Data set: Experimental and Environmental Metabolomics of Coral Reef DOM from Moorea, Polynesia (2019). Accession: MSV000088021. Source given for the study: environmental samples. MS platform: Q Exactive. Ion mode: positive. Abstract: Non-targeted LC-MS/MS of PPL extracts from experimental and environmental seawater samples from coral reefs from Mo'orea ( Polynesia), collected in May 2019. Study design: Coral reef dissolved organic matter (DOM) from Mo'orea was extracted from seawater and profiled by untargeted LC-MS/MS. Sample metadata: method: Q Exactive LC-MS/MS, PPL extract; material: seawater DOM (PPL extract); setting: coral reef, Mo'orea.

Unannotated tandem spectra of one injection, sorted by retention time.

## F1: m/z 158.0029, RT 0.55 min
Intense (over 50%): 125.003,106.992,97.008. Moderate (10 to 50%): 78.997. Faint (up to 10%): 158.003.

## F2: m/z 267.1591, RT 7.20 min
Intense (over 50%): 249.149,267.161,231.138,99.044,189.128,207.138,139.076,109.065,123.080. Moderate (10 to 50%): 107.086,119.086,95.049,145.101,133.101,203.143,191.107,121.101,93.070.

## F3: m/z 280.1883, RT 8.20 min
Intense (over 50%): 217.162,280.185. Moderate (10 to 50%): 235.172,157.122,161.099. Faint (up to 10%): 203.107,145.105,123.080,245.152,245.118,151.075,263.128,95.086,119.085,217.123,199.148,257.160.

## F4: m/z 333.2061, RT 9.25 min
Intense (over 50%): 333.204,269.190,135.080,241.195. Moderate (10 to 50%): 109.101,213.148,257.175,199.133,195.117,315.195,287.201,97.065,209.133,93.070,251.180,201.148,107.086,157.101.

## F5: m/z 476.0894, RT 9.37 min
Intense (over 50%): 418.996. Moderate (10 to 50%): 476.090,402.964,417.016,400.984. Faint (up to 10%): 458.079.

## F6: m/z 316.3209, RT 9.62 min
Intense (over 50%): 316.323. Moderate (10 to 50%): 106.086,88.076. Faint (up to 10%): 85.101,81.070,95.085,137.060,299.166,109.101,298.308,99.044,107.086,274.180,83.086,121.101,97.101,119.086,93.070.

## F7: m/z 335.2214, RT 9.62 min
Intense (over 50%): 201.164. Moderate (10 to 50%): 95.086,89.060,109.101,93.070,271.205,145.101,119.085,317.210,107.086,81.070,133.101,121.101,131.085,147.117,105.070,299.201,159.116.

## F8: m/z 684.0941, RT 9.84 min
Intense (over 50%): 91.057. Moderate (10 to 50%): 684.094,608.990,534.970,225.043. Faint (up to 10%): 227.022,75.026,114.073.

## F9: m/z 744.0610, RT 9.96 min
Intense (over 50%): 668.956,344.977,744.061. Moderate (10 to 50%): 91.058,684.988,652.930,594.935,285.008. Faint (up to 10%): 686.965,268.978,402.962,418.993,653.026,625.794,580.888,121.101,634.746,147.116.

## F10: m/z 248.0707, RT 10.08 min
Intense (over 50%): 248.071. Moderate (10 to 50%): 124.087,125.091. Faint (up to 10%): 172.141,171.138.

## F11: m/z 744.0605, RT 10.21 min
Intense (over 50%): 668.957,744.062,344.977. Moderate (10 to 50%): 91.057,594.937,684.991,726.051,268.979,285.010,652.924. Faint (up to 10%): 418.996,92.053,580.887,686.969,304.287,402.965,593.955,326.968.

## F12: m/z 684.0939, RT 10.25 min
Intense (over 50%): 91.057,666.084. Moderate (10 to 50%): 684.096,608.991,534.970,225.043. Faint (up to 10%): 93.037,92.053,75.026,227.023,118.068,121.101.

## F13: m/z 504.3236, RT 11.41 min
Intense (over 50%): 403.204,459.266. Moderate (10 to 50%): 347.141,291.078.

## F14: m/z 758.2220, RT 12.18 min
Intense (over 50%): 299.062. Moderate (10 to 50%): 91.057,359.029,167.056,239.095,149.045,225.043,344.977,281.052,415.037,355.070,429.088. Faint (up to 10%): 221.085,285.011,283.031,342.998,503.107,227.023.

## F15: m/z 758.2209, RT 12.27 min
Intense (over 50%): 299.062. Moderate (10 to 50%): 359.029,91.057,167.056,239.095,149.045,225.043,344.977,281.051,221.084,355.070. Faint (up to 10%): 415.036,285.010,429.089,227.023,283.031,342.998,341.017.

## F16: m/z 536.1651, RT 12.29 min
Intense (over 50%): 299.062. Moderate (10 to 50%): 149.045,167.055,281.051,344.977. Faint (up to 10%): 415.037,91.057,283.031,239.095,359.029,225.043,223.064,221.085.

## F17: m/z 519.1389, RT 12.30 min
Intense (over 50%): 299.062. Moderate (10 to 50%): 167.056,149.045,344.977,91.057,281.051,283.031. Faint (up to 10%): 415.037,359.029,239.095,225.044,173.154,221.084,117.091.

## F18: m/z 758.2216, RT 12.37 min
Intense (over 50%): 299.062. Moderate (10 to 50%): 91.057,359.029,167.055,239.095,149.045,225.043,344.977,281.052,355.070. Faint (up to 10%): 221.084,285.010,429.090,283.030,415.038,227.023,341.018,342.999.

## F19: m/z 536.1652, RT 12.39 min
Intense (over 50%): 299.062. Moderate (10 to 50%): 167.055,149.045,344.977,281.051,91.057. Faint (up to 10%): 415.037,359.029,239.095,283.030,225.043,223.064,221.085.

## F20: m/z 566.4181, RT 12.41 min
Intense (over 50%): 566.419. Moderate (10 to 50%): 311.314,283.283,282.276,310.306,281.295,309.327. Faint (up to 10%): 327.337,299.305,300.309,328.341,282.304,237.078,534.393,357.148.

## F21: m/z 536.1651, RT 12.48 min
Intense (over 50%): 299.062. Moderate (10 to 50%): 167.056,149.045,281.051,344.977,415.037,91.057. Faint (up to 10%): 239.095,359.029,283.030,223.064,225.043,221.085,503.106.

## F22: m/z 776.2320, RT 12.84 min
Intense (over 50%): 355.070,299.062,91.057,359.029,285.010. Moderate (10 to 50%): 223.064,371.101,225.043,167.056,429.089,149.045,268.978,281.051,373.081. Faint (up to 10%): 303.020,297.083,341.018,227.022.

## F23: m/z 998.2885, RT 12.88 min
Intense (over 50%): 355.070,359.029,299.062,91.057,285.010. Moderate (10 to 50%): 167.056,429.088,225.043,371.102,268.978,149.045,373.081,281.051,223.064,239.095. Faint (up to 10%): 303.021,341.017,221.085.

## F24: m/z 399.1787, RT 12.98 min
Intense (over 50%): 399.179. Moderate (10 to 50%): 358.150,142.939. Faint (up to 10%): 357.147,319.222,85.101,111.044,97.985.

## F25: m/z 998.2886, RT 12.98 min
Intense (over 50%): 355.070,91.057,299.062,359.029,285.010. Moderate (10 to 50%): 167.055,225.043,429.088,371.101,149.045,268.979,223.064,281.051,239.094,373.081. Faint (up to 10%): 342.996,303.020,283.029.

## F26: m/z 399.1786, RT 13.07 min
Intense (over 50%): 399.179,358.150. Moderate (10 to 50%): 142.939. Faint (up to 10%): 357.147,381.315,319.222.

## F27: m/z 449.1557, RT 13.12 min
Intense (over 50%): 403.124,426.140,421.134. Moderate (10 to 50%): 383.098,381.083,385.112,444.149. Faint (up to 10%): 408.129,363.071,90.977,365.087,355.065,105.070,449.159,281.099,367.105,91.054,131.086.
